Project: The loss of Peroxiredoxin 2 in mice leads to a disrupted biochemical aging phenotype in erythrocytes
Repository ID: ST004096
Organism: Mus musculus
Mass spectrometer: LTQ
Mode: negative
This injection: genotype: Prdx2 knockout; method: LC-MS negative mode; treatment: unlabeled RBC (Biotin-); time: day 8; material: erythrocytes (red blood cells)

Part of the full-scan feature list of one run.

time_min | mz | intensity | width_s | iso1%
6.15 | 427.4 | 4.1e3 | 3 | -
6.15 | 508.4 | 3.6e3 | 3 | -
6.15 | 521.6 | 2.3e3 | 4 | -
6.16 | 355.1 | 8.6e3 | 3 | -
6.16 | 357.3 | 6.1e3 | 3 | -
6.16 | 840.1 | 5.6e3 | 4 | -
6.16 | 610.5 | 5.2e3 | 9 | -
6.16 | 707.7 | 5.1e3 | 5 | -
6.16 | 692.6 | 4.6e3 | 6 | -
6.16 | 340.4 | 4.0e3 | 5 | -
6.16 | 828.1 | 3.5e3 | 7 | -
6.17 | 298.4 | 1.4e4 | 3 | -
6.17 | 182.2 | 1.3e4 | 42 | -
6.17 | 528.0 | 9.3e3 | 2 | -
6.17 | 841.6 | 7.6e3 | 5 | -
6.17 | 208.3 | 7.1e3 | 5 | -
6.17 | 387.1 | 7.0e3 | 8 | -
6.17 | 258.5 | 6.9e3 | 2 | -
6.17 | 623.9 | 5.6e3 | 4 | -
6.17 | 709.7 | 5.0e3 | 3 | -
6.17 | 752.5 | 4.5e3 | 13 | -
6.17 | 733.7 | 4.1e3 | 7 | -
6.17 | 611.5 | 3.5e3 | 5 | -
6.17 | 499.1 | 2.5e3 | 4 | -
6.17 | 209.1 | 1.1e4 | 44 | -
6.17 | 690.6 | 1.1e4 | 2 | -
6.17 | 506.0 | 8.9e3 | 5 | -
6.17 | 837.6 | 5.8e3 | 6 | -
6.17 | 421.5 | 5.3e3 | 3 | -
6.17 | 706.7 | 5.1e3 | 6 | -
6.17 | 808.2 | 4.9e3 | 7 | -
6.17 | 386.2 | 4.7e3 | 2 | -
6.17 | 425.3 | 4.7e3 | 3 | -
6.17 | 441.0 | 4.4e3 | 4 | -
6.17 | 437.4 | 3.8e3 | 6 | -
6.17 | 555.4 | 3.7e3 | 6 | -
6.17 | 260.2 | 3.5e3 | 5 | -
6.17 | 247.2 | 3.3e3 | 10 | -
6.17 | 335.3 | 3.0e3 | 4 | -
6.17 | 931.2 | 2.8e3 | 3 | -
6.18 | 152.2 | 1.4e4 | 19 | -
6.18 | 806.1 | 9.0e3 | 7 | -
6.18 | 908.0 | 7.6e3 | 16 | -
6.18 | 778.6 | 7.5e3 | 2 | -
6.18 | 902.4 | 7.4e3 | 3 | -
6.18 | 382.6 | 6.3e3 | 4 | -
6.18 | 632.8 | 4.8e3 | 4 | -
6.18 | 380.4 | 3.9e3 | 9 | -
6.18 | 433.5 | 3.7e3 | 13 | -
6.18 | 631.4 | 3.4e3 | 5 | -
6.18 | 584.2 | 3.0e3 | 4 | -
6.18 | 577.6 | 2.7e3 | 4 | -
6.18 | 866.1 | 1.5e4 | 7 | -
6.18 | 721.9 | 1.1e4 | 7 | -
6.18 | 659.9 | 8.6e3 | 5 | -
6.18 | 442.7 | 6.0e3 | 7 | -
6.18 | 369.3 | 5.1e3 | 8 | -
6.18 | 621.7 | 3.3e3 | 9 | -
6.18 | 289.1 | 2.8e3 | 3 | -
6.18 | 743.7 | 1.9e3 | 5 | -
6.18 | 956.9 | 1.8e3 | 4 | -
6.19 | 373.8 | 1.2e4 | 5 | -
6.19 | 880.9 | 9.8e3 | 2 | -
6.19 | 654.2 | 8.9e3 | 3 | 46
6.19 | 443.2 | 7.6e3 | 5 | -
6.19 | 888.3 | 6.6e3 | 4 | -
6.19 | 431.5 | 6.3e3 | 2 | -
6.19 | 842.3 | 6.1e3 | 5 | -
6.19 | 788.6 | 5.4e3 | 3 | -
6.19 | 663.8 | 5.4e3 | 18 | -
6.19 | 218.2 | 4.7e3 | 13 | -
6.19 | 890.3 | 4.6e3 | 2 | -
6.19 | 620.8 | 4.2e3 | 3 | -
6.19 | 689.7 | 3.6e3 | 4 | -
6.19 | 715.7 | 3.4e3 | 2 | -
6.19 | 388.6 | 3.3e3 | 2 | -
6.19 | 462.8 | 2.8e3 | 5 | -
6.20 | 869.5 | 8.5e3 | 7 | -
6.20 | 843.5 | 7.1e3 | 8 | -
6.20 | 630.6 | 6.8e3 | 6 | -
6.20 | 916.6 | 5.2e3 | 5 | 62
6.20 | 701.8 | 3.9e3 | 4 | -
6.20 | 666.7 | 3.6e3 | 4 | -
6.20 | 377.5 | 2.7e3 | 4 | -
6.20 | 494.6 | 2.5e3 | 4 | -
6.20 | 771.8 | 2.4e3 | 3 | -
6.21 | 750.5 | 1.5e4 | 11 | -
6.21 | 845.4 | 1.4e4 | 13 | -
6.21 | 776.7 | 1.1e4 | 4 | -
6.21 | 504.9 | 4.2e3 | 3 | -
6.21 | 742.6 | 3.0e3 | 7 | -
6.21 | 687.8 | 3.0e3 | 4 | -
6.21 | 521.0 | 2.7e3 | 3 | -
6.21 | 624.9 | 2.5e3 | 4 | -
6.21 | 496.4 | 2.5e3 | 4 | -
6.21 | 401.0 | 1.4e4 | 7 | -
6.21 | 844.2 | 1.2e4 | 12 | -
6.21 | 802.3 | 7.5e3 | 7 | -
6.21 | 340.8 | 7.4e3 | 4 | -
6.21 | 397.8 | 7.2e3 | 3 | -
6.21 | 477.5 | 6.3e3 | 9 | -
6.21 | 204.3 | 6.2e3 | 2 | -
6.21 | 342.7 | 6.2e3 | 5 | -
6.21 | 748.5 | 4.7e3 | 7 | -
6.21 | 674.4 | 4.6e3 | 2 | -
6.21 | 691.3 | 3.9e3 | 4 | -
6.21 | 438.5 | 3.8e3 | 8 | -
6.21 | 681.0 | 3.4e3 | 3 | -
6.21 | 639.5 | 3.1e3 | 2 | -
6.21 | 843.2 | 2.9e3 | 4 | -
6.21 | 864.4 | 2.9e3 | 4 | -
6.21 | 707.2 | 2.6e3 | 4 | -
6.22 | 805.1 | 1.3e4 | 9 | -
6.22 | 794.4 | 8.3e3 | 2 | -
6.22 | 915.5 | 6.9e3 | 4 | -
6.22 | 374.7 | 6.2e3 | 3 | -
6.22 | 393.3 | 5.5e3 | 4 | -
6.22 | 456.6 | 5.3e3 | 7 | -
6.22 | 237.2 | 5.2e3 | 10 | -
6.22 | 710.4 | 4.7e3 | 7 | -
6.22 | 413.3 | 4.6e3 | 4 | -
6.22 | 534.6 | 4.4e3 | 6 | -
6.22 | 829.7 | 3.8e3 | 5 | -
6.22 | 432.3 | 3.4e3 | 6 | -
6.22 | 676.1 | 3.3e3 | 5 | -
6.22 | 338.0 | 3.2e3 | 5 | -
6.22 | 596.5 | 2.9e3 | 7 | -
6.23 | 372.3 | 1.3e4 | 4 | -
6.23 | 353.6 | 7.5e3 | 6 | -
6.23 | 734.8 | 6.4e3 | 1 | -
6.23 | 341.3 | 5.1e3 | 11 | -
6.23 | 385.1 | 5.1e3 | 4 | -
6.23 | 849.6 | 4.9e3 | 3 | -
6.23 | 753.7 | 2.2e3 | 3 | -
6.23 | 918.8 | 2.1e3 | 3 | -
6.23 | 704.1 | 1.9e3 | 3 | -
6.23 | 876.6 | 1.6e4 | 7 | 65
6.23 | 399.1 | 1.5e4 | 13 | -
6.23 | 830.1 | 7.5e3 | 5 | -
6.23 | 366.4 | 4.9e3 | 6 | -
6.23 | 863.1 | 4.7e3 | 2 | -
6.23 | 424.6 | 3.9e3 | 5 | -
6.24 | 464.4 | 1.4e4 | 4 | -
6.24 | 373.3 | 1.1e4 | 3 | -
6.24 | 352.5 | 5.8e3 | 7 | -
6.24 | 324.7 | 5.8e3 | 8 | -
6.24 | 140.3 | 4.2e3 | 13 | -
6.24 | 354.5 | 4.2e3 | 6 | -
6.24 | 236.2 | 3.3e3 | 13 | -
6.24 | 349.3 | 3.2e3 | 6 | -
6.24 | 796.5 | 2.9e3 | 4 | -
6.25 | 817.5 | 1.4e4 | 10 | -
6.25 | 792.5 | 1.2e4 | 8 | -
6.25 | 901.9 | 1.0e4 | 5 | 55
6.25 | 849.1 | 6.5e3 | 3 | -
6.25 | 442.2 | 5.6e3 | 4 | -
6.25 | 363.4 | 5.0e3 | 4 | -
6.25 | 815.9 | 4.3e3 | 3 | -
6.25 | 324.3 | 4.1e3 | 4 | -
6.25 | 693.6 | 4.0e3 | 7 | -
6.25 | 749.5 | 3.9e3 | 5 | -
6.25 | 893.9 | 3.7e3 | 5 | -
6.25 | 274.2 | 3.5e3 | 3 | -
6.25 | 780.2 | 3.0e3 | 5 | -
6.25 | 611.9 | 3.0e3 | 3 | -
6.25 | 584.1 | 2.6e3 | 5 | -
6.25 | 288.6 | 2.4e3 | 6 | -
6.25 | 743.7 | 2.2e3 | 3 | -
6.25 | 424.3 | 2.1e3 | 5 | -
6.25 | 845.2 | 1.3e4 | 7 | -
6.25 | 804.7 | 1.1e4 | 2 | -
6.25 | 328.3 | 6.7e3 | 4 | -
6.25 | 588.7 | 6.1e3 | 2 | 32
6.25 | 477.7 | 6.1e3 | 3 | -
6.25 | 142.3 | 5.9e3 | 12 | -
6.25 | 708.3 | 5.8e3 | 3 | -
6.25 | 441.2 | 5.8e3 | 4 | -
6.25 | 732.6 | 5.7e3 | 3 | -
6.25 | 401.7 | 4.3e3 | 4 | -
6.25 | 369.6 | 4.1e3 | 5 | -
6.25 | 716.7 | 4.0e3 | 3 | -
6.25 | 455.6 | 3.8e3 | 4 | -
6.25 | 361.1 | 3.8e3 | 2 | -
6.25 | 668.4 | 3.7e3 | 3 | -
6.25 | 695.0 | 3.7e3 | 5 | -
6.25 | 612.3 | 2.9e3 | 7 | -
6.25 | 337.5 | 2.5e3 | 3 | -
6.25 | 462.5 | 2.4e3 | 6 | -
6.25 | 653.5 | 2.3e3 | 2 | -
6.26 | 329.0 | 1.5e4 | 7 | -
6.26 | 339.4 | 1.5e4 | 3 | 31
6.26 | 637.6 | 8.2e3 | 5 | -
6.26 | 374.0 | 5.9e3 | 3 | -
6.26 | 371.1 | 5.7e3 | 12 | -
6.26 | 258.4 | 5.2e3 | 11 | -
6.26 | 889.0 | 4.9e3 | 3 | -
6.26 | 443.4 | 4.6e3 | 3 | -
6.26 | 304.4 | 3.6e3 | 5 | -
6.26 | 453.4 | 3.1e3 | 3 | -
6.26 | 702.8 | 1.9e3 | 3 | -
